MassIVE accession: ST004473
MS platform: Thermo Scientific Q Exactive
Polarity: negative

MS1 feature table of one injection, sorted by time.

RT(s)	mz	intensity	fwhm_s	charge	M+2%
828	284.099	1.9e5	9	-	-
828	300.991	1.3e5	30	-	-
828	286.177	1.1e5	10	-	-
828	356.953	1.0e5	19	-	-
828	343.002	9.7e4	20	-	-
828	298.114	9.3e4	9	-	-
828	240.016	8.0e4	16	-	-
828	523.004	6.9e4	14	-	-
828	366.963	6.9e4	33	-	-
828	501.023	6.7e4	14	-	-
828	544.986	6.4e4	14	-	-
828	151.985	4.9e4	20	-	-
828	382.994	3.8e4	16	-	-
830	278.981	2.5e5	7	-	-
830	215.033	1.3e5	7	-	-
830	125.024	8.3e4	10	-	-
830	226.103	5.9e4	94	-	-
830	283.030	5.3e4	12	-	-
830	201.038	5.2e4	7	-	-
830	97.029	4.1e4	107	-	-
830	217.030	4.0e4	6	-	-
831	99.009	7.9e4	69	-	-
831	86.025	7.0e4	189	-	-
831	166.082	4.0e4	226	-	-
832	238.900	3.6e4	16	-	-
834	96.977	1.8e5	26	-	-
835	229.094	3.7e5	10	-	-
835	615.155	8.3e4	10	-	-
835	228.090	4.3e4	12	-	-
837	352.146	3.0e5	10	-	-
837	415.142	2.4e5	9	-	-
837	412.167	1.6e5	12	-	-
837	335.139	1.6e5	10	-	-
837	435.152	1.4e5	12	-	-
837	389.126	1.3e5	12	-	-
837	458.192	1.0e5	12	-	-
837	593.173	8.8e4	10	-	-
837	472.207	6.6e4	12	-	-
837	375.131	6.5e4	13	-	-
837	471.085	5.3e4	12	-	-
837	495.173	5.1e4	12	-	-
837	391.123	4.7e4	10	-	-
837	418.149	4.6e4	7	-	-
837	355.154	4.5e4	10	-	-
837	453.075	3.7e4	10	-	-
838	251.076	5.0e4	12	-	-
838	311.097	3.8e4	9	-	-
838	291.122	3.8e4	12	-	-
843	95.010	9.8e4	13	-	-
844	208.935	4.7e4	89	-	-
846	94.951	9.4e4	33	-	-
848	156.998	9.0e4	48	-	-
848	121.014	6.3e4	54	-	-
851	140.964	7.8e4	10	-	-
851	130.135	4.3e4	31	-	-
857	99.009	3.6e4	10	-	-
859	140.963	8.6e4	52	-	-
859	116.035	5.1e4	7	-	-
862	141.071	8.4e4	50	-	-
863	95.010	1.0e5	29	-	-
865	313.172	2.5e5	13	1	-
871	244.130	1.1e5	12	-	-
872	232.979	1.6e5	117	-	-
875	194.940	4.4e4	54	-	-
879	156.999	9.7e4	24	-	-
879	155.947	7.6e4	113	-	-
881	94.951	1.1e5	57	-	-
882	121.014	6.5e4	21	-	-
882	99.009	4.1e4	43	-	-
887	106.041	4.3e5	9	-	-
887	107.036	7.2e4	6	-	-
887	120.057	4.0e4	46	-	-
890	254.961	5.6e4	54	-	-
890	294.904	3.8e4	98	-	-
891	196.994	2.6e5	112	-	-
891	341.178	1.8e5	16	-	-
891	198.954	7.3e4	124	-	-
893	116.035	5.8e4	10	-	-
897	417.322	7.4e4	6	-	-
897	184.092	4.6e4	128	-	-
900	95.010	1.1e5	6	-	-
900	141.070	8.7e4	6	-	-
900	96.985	6.5e4	146	-	-
902	280.957	4.3e4	106	-	-
902	313.172	2.4e5	22	1	-
902	232.925	1.4e5	86	-	-
902	258.921	3.9e4	106	-	-
903	173.957	1.4e5	106	-	-
903	116.035	4.8e4	6	-	-
905	174.955	8.9e4	100	-	-
905	276.932	4.4e4	107	-	-
905	336.899	4.4e4	98	1	-
905	121.014	6.4e4	11	-	-
905	156.944	4.7e4	99	-	-
906	94.951	1.1e5	12	-	-
906	140.964	8.5e4	12	-	-
906	144.975	6.9e4	113	-	-
907	121.014	6.5e4	19	-	-
908	100.986	1.2e5	139	-	-
908	156.999	9.5e4	29	-	-
910	141.070	7.7e4	13	-	-
910	340.924	4.3e4	105	-	-
912	181.009	3.3e5	160	-	-
912	188.939	1.0e5	111	-	-
912	134.973	6.7e4	101	-	-
913	156.998	9.7e4	4	-	-
917	201.020	3.7e4	114	-	-
918	176.984	1.3e5	121	-	-
918	130.040	3.9e4	18	-	-
920	95.010	9.6e4	6	-	-
920	141.071	8.5e4	20	-	-
924	156.998	9.9e4	13	-	-
925	99.009	4.2e4	6	-	-
927	228.932	1.1e5	108	-	-
930	95.010	1.0e5	8	-	-
930	270.943	7.8e4	111	-	-
931	156.998	8.4e4	6	-	-
932	140.963	8.7e4	11	-	-
932	145.971	4.8e4	47	-	-
934	99.009	4.2e4	8	-	-
935	286.974	5.6e4	56	-	-
937	162.960	1.9e5	112	-	-
941	121.014	5.0e4	6	-	-
941	99.009	4.2e4	4	-	-
942	204.971	2.1e5	113	-	-
942	143.991	1.6e5	47	-	-
942	101.981	8.8e4	46	-	-
944	141.070	9.6e4	16	-	-
945	223.020	1.3e5	62	-	-
947	246.981	1.2e5	57	-	-
947	121.014	5.1e4	8	-	-
947	130.135	3.8e4	9	-	-
952	141.071	8.3e4	8	-	-
952	94.951	7.8e4	9	-	-
952	114.936	6.6e4	110	-	-
952	97.000	4.1e4	3	-	-
953	313.931	1.2e5	60	-	-
954	123.989	4.2e4	55	-	-
954	121.014	4.7e4	9	-	-
955	282.958	8.7e4	22	-	-
955	237.950	6.7e4	15	-	-
956	95.010	8.0e4	9	-	-
956	247.990	3.7e4	25	-	-
957	96.976	1.1e5	94	-	-
958	203.023	8.0e4	102	-	-
958	116.035	5.7e4	60	-	-
958	278.932	4.7e4	22	-	-
958	122.025	3.6e4	2	-	-
959	260.976	1.2e5	33	-	-
959	115.921	7.1e4	24	-	-
960	161.914	7.3e4	19	-	-
961	133.014	9.7e4	66	-	-
961	122.025	3.9e4	4	-	-
961	256.950	3.7e4	59	-	-
961	200.955	5.7e4	26	-	-
961	99.009	4.5e4	64	-	-
962	140.963	7.3e4	5	-	-
962	236.971	5.1e4	73	-	-
962	181.947	7.3e4	56	-	-
962	238.910	4.8e4	45	-	-
963	94.951	7.7e4	5	-	-
964	222.135	3.8e5	18	1	-
964	96.939	1.7e5	5	-	-
964	78.936	5.9e4	4	-	-
964	122.025	4.0e4	7	-	-
966	191.020	3.9e5	51	1	-
967	97.000	2.2e5	6	-	-
967	96.939	1.8e5	4	-	-
967	98.972	9.1e4	35	-	-
967	78.981	7.5e4	8	-	-
968	88.988	6.9e4	55	-	-
969	298.932	7.1e4	49	-	-
971	96.939	2.4e5	6	-	-
971	156.999	8.4e4	33	-	-
971	78.936	8.3e4	10	-	-
971	94.951	8.2e4	15	-	-
971	140.964	6.7e4	10	-	-
971	218.006	5.2e4	99	-	-
971	260.892	4.4e4	36	-	-
975	159.965	1.4e5	46	-	-
975	254.959	5.0e4	44	-	-
975	276.895	9.1e4	47	-	-
976	140.964	5.6e4	2	-	-
976	77.015	1.7e5	95	-	-
976	396.854	4.8e4	45	-	-
977	80.963	5.4e4	60	-	-
978	96.985	4.9e4	9	-	-
978	336.888	1.2e5	41	-	-
979	216.928	4.1e5	47	-	-
979	356.862	8.4e4	40	-	-
979	412.882	5.6e4	33	-	-
979	434.864	4.4e4	26	-	-
979	122.025	4.0e4	12	-	-
980	97.000	2.5e5	4	-	-
980	194.937	6.4e4	40	-	-
980	141.071	6.1e4	15	-	-
980	130.135	4.0e4	19	-	-
981	78.936	8.9e4	3	-	-
981	94.951	8.6e4	3	-	-
982	98.974	1.4e5	52	-	-
982	198.918	1.1e5	45	-	-
982	292.924	1.1e5	36	-	-
983	178.884	1.3e5	36	-	-
983	174.937	7.2e4	35	-	-
983	116.035	5.8e4	43	-	-
983	140.964	4.9e4	4	-	-
984	95.010	9.1e4	4	-	-
984	294.906	4.4e4	50	-	-
984	332.891	3.9e4	31	-	-
985	176.936	3.4e5	42	-	-
986	158.925	4.8e4	38	-	-
986	278.950	4.8e4	39	-	-
987	314.880	2.4e5	33	-	-
987	236.903	2.1e5	36	-	-
987	78.936	8.3e4	7	-	-
987	272.924	4.8e4	29	-	-
987	454.839	4.8e4	34	-	-
987	274.872	3.4e5	36	-	-
988	78.981	8.3e4	4	-	-
988	334.880	7.8e4	35	-	-
988	141.071	5.6e4	7	-	-
989	296.870	4.5e4	30	-	-
990	374.847	3.7e4	31	-	-
991	94.951	9.0e4	4	-	-
991	140.964	5.3e4	4	-	-
991	154.941	3.8e4	4	-	-
992	95.010	9.6e4	3	-	-
992	98.956	4.9e4	41	-	-
993	97.000	1.8e5	2	-	-
993	78.981	7.7e4	8	-	-
993	141.070	5.3e4	8	-	-
993	253.924	4.0e4	36	-	-
993	197.895	1.3e5	38	-	-
993	352.850	1.0e5	32	-	-
993	95.010	7.8e4	4	-	-
993	278.921	3.9e4	38	-	-
994	96.939	2.4e5	8	-	-
994	312.891	1.4e5	33	-	-
994	94.951	1.0e5	4	-	-
994	194.901	7.2e4	32	-	-
994	111.009	5.6e4	54	-	-
994	314.930	5.1e4	37	-	-
995	274.880	5.6e4	30	-	-
995	200.943	5.4e4	41	-	-
995	95.976	8.6e4	43	-	-
996	91.030	4.1e4	12	-	-
997	275.872	5.2e4	35	-	-
998	252.924	4.2e5	39	-	-
998	234.914	4.0e5	39	-	-
998	97.000	2.4e5	5	-	-
998	273.883	1.6e5	31	-	-
998	192.911	1.5e5	46	-	-
998	95.010	1.1e5	14	-	-
998	78.981	8.0e4	5	-	-
998	141.071	5.9e4	5	-	-
998	358.887	5.4e4	35	-	-
998	156.936	4.8e4	39	-	-
998	155.063	4.4e4	13	-	-
998	235.913	4.1e4	27	-	-
998	130.135	3.8e4	6	-	-
999	120.020	6.9e4	210	-	-
999	175.946	6.8e4	43	-	-
999	176.944	4.5e4	41	-	-
999	180.041	3.7e4	57	-	-
999	78.936	8.4e4	15	-	-
1000	78.982	6.0e4	9	-	-
1000	196.904	4.8e4	31	-	-
1000	141.071	4.4e4	9	-	-
1001	330.902	1.4e5	36	-	-
1001	348.912	8.4e4	37	-	-
1001	198.983	7.8e4	47	-	-
1003	156.998	1.3e5	37	-	-
1003	350.861	1.2e5	27	-	-
1003	196.902	7.2e4	32	-	-
1003	270.925	5.6e4	33	-	-
1003	356.898	3.7e4	26	-	-
1003	96.939	2.3e5	8	-	-
1003	156.005	9.1e4	133	-	-
1003	154.940	4.8e4	21	-	-
1003	270.889	4.3e4	27	-	-
1005	96.939	2.2e5	8	-	-
1007	94.951	1.2e5	17	-	-
1007	155.065	4.0e4	10	-	-
1008	96.960	2.8e5	5	-	-
1009	313.931	7.5e4	7	-	-
1009	167.983	6.1e4	49	-	-
1009	352.862	3.8e4	7	-	-
1009	95.980	3.9e5	205	-	-
1009	227.005	1.4e5	131	-	-
1009	278.001	7.2e4	5	-	-
1009	155.947	4.2e4	17	-	-
1010	86.000	2.2e5	113	-	-
1010	97.000	2.1e5	8	-	-
1010	96.985	7.1e4	29	-	-
1010	78.981	6.9e4	18	-	-
1010	146.966	3.3e5	6	-	-
1011	173.104	3.8e4	113	-	-
1012	95.010	1.2e5	16	-	-
1012	82.030	7.5e4	74	-	-
1012	155.063	4.7e4	17	-	-
1012	130.135	3.7e4	18	-	-
1013	96.977	2.5e5	187	-	-
1013	156.927	2.5e5	5	-	-
1013	168.980	3.9e4	39	-	-
1013	228.118	3.7e4	17	-	-
1015	134.925	5.3e4	11	-	-
1015	117.955	4.3e4	11	-	-
1015	162.940	2.9e5	12	-	-
1015	161.944	6.4e4	10	-	-
1016	232.902	1.5e5	16	-	-
1016	330.880	1.3e5	12	-	-
1016	98.974	1.0e5	12	-	-
1016	150.002	8.8e4	133	-	-
1016	78.937	6.0e4	13	-	-
1016	428.857	4.0e4	8	-	-
1016	160.949	3.4e5	11	-	-
1016	336.818	4.0e4	6	-	-
1016	93.046	3.8e4	17	-	-
1016	137.027	3.7e4	45	-	-
1017	270.003	2.1e5	29	-	-
1017	141.070	1.5e5	5	-	-
1017	334.838	7.7e4	7	-	-
1017	216.994	7.0e4	10	-	-
1018	116.960	2.7e5	10	-	-
1018	96.960	2.0e5	11	-	-
1018	238.859	1.2e5	7	-	-
1018	156.926	9.6e4	2	-	-
1018	365.051	5.2e4	28	-	-
1018	292.828	5.0e4	7	-	-
1018	157.050	4.6e4	8	-	-
1018	298.862	4.2e4	6	-	-
1018	256.947	1.9e5	8	-	-
1018	96.939	1.9e5	6	-	-
1018	97.000	1.8e5	9	-	-
1018	230.913	1.1e5	8	-	-
1018	94.951	1.1e5	5	-	-
1018	296.882	9.8e4	7	-	-
1018	271.999	9.6e4	27	-	-
1018	290.935	8.6e4	8	-	-
1018	270.935	6.3e4	9	-	-
1018	296.901	6.1e4	6	-	-
1018	150.947	4.4e4	10	-	-
1018	132.946	4.4e4	14	-	-
1019	158.995	3.5e5	13	-	-
1019	294.903	2.8e5	14	-	-
1019	252.892	2.2e5	7	-	-
1019	292.924	1.7e5	9	-	-
1019	196.926	1.3e5	9	-	-
1019	116.978	8.9e4	12	-	-
1019	95.986	6.6e4	11	-	-
1019	96.985	6.6e4	14	-	-
1019	194.937	6.4e4	9	-	-
1019	320.843	6.0e4	6	-	-
1019	254.891	4.8e4	7	-	-
1019	72.969	4.4e4	8	-	-
1019	188.903	4.0e4	7	-	-
1019	157.012	4.0e4	7	-	-
1019	210.882	3.9e4	7	-	-
1019	142.975	3.3e5	14	1	-
1019	212.957	2.2e5	9	-	-
1019	116.035	6.1e4	16	-	-
1019	139.976	5.7e4	10	-	-
1019	320.862	5.2e4	6	-	-
1019	229.059	4.1e4	5	-	-
1020	282.888	6.2e4	5	-	-
1020	78.981	5.6e4	5	-	-
1020	358.799	4.5e4	6	-	-
1020	97.000	1.5e5	6	-	-
1020	276.854	1.4e5	6	-	-
1020	160.968	1.1e5	9	-	-
1020	198.963	8.1e4	7	-	-
1020	159.053	4.2e4	10	-	-
1020	134.036	4.0e4	15	-	-
1021	314.906	2.5e5	6	-	-
1021	318.864	2.2e5	7	-	-
1021	194.908	1.9e5	7	-	-
1021	280.908	1.5e5	6	-	-
1021	238.917	1.4e5	6	-	-
1021	222.885	1.3e5	5	-	-
1021	342.825	9.5e4	4	-	-
1021	378.885	5.8e4	8	-	-
1021	272.895	5.6e4	5	-	-
1021	374.927	5.2e4	5	-	-
1021	280.882	5.0e4	3	-	-
1021	107.036	5.0e4	3	-	-
1021	256.864	4.9e4	5	-	-
1021	316.904	4.6e4	4	-	-
1021	124.040	4.3e4	19	-	-
1021	91.030	3.7e4	13	-	-
1021	378.904	3.6e4	2	-	-
1022	276.950	3.8e5	9	-	-
1022	260.880	3.4e5	6	-	-
1022	216.928	2.1e5	8	-	-
1022	214.939	2.0e5	7	-	-
1022	180.952	1.4e5	10	-	-
1022	304.870	7.1e4	5	-	-
1022	240.890	6.4e4	5	-	-
1022	206.911	5.4e4	5	-	-
1022	154.940	5.1e4	14	-	-
1022	158.925	4.9e4	9	-	-
